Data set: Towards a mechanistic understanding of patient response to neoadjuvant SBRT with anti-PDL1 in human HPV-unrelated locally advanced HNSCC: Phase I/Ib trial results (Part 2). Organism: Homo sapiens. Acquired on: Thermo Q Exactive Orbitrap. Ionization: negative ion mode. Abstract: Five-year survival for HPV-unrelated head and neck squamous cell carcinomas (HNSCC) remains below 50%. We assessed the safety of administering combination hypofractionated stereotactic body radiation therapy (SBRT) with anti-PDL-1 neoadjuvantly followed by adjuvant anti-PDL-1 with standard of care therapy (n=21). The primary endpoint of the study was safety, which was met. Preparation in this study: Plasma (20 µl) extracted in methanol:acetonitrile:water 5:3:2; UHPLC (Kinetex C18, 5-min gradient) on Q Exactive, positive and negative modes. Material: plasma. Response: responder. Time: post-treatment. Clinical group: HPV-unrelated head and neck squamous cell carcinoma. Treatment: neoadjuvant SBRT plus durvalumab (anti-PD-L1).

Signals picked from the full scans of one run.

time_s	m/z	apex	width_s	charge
28	261.914	6.9e3	28	-
28	90.922	5.4e3	20	-
28	207.105	4.6e3	9	-
28	163.025	4.6e3	9	-
28	117.003	4.4e3	5	-
29	162.019	4.2e3	6	-
29	105.029	5.2e3	14	-
30	147.920	1.5e4	27	-
30	174.968	8.5e3	7	-
30	139.907	8.3e3	27	-
30	141.066	5.6e3	4	-
30	221.842	4.9e3	5	-
31	153.913	4.0e3	5	-
31	171.040	3.5e3	9	-
31	127.872	5.4e3	19	-
32	167.833	7.4e3	26	-
32	100.014	6.7e3	18	-
32	91.920	4.6e3	3	-
32	133.998	4.6e3	5	-
32	205.072	4.3e3	5	-
33	697.009	1.3e5	1	-
33	696.012	1.1e5	1	-
33	342.997	6.2e4	1	-
33	174.993	5.5e4	2	-
33	931.184	1.4e5	3	1
33	171.498	1.0e5	1	-
33	605.157	8.1e4	2	-
33	173.499	8.0e4	4	-
34	674.032	9.7e4	5	-
34	343.007	9.3e4	5	-
34	969.131	1.6e5	4	1
34	627.090	1.1e5	4	-
34	966.123	7.0e4	2	1
35	353.995	1.5e5	4	-
35	354.012	1.1e5	4	-
35	224.072	6.2e4	2	-
35	258.016	1.8e5	4	-
35	391.009	1.7e5	4	-
35	625.114	1.5e5	3	-
35	291.496	1.5e5	2	-
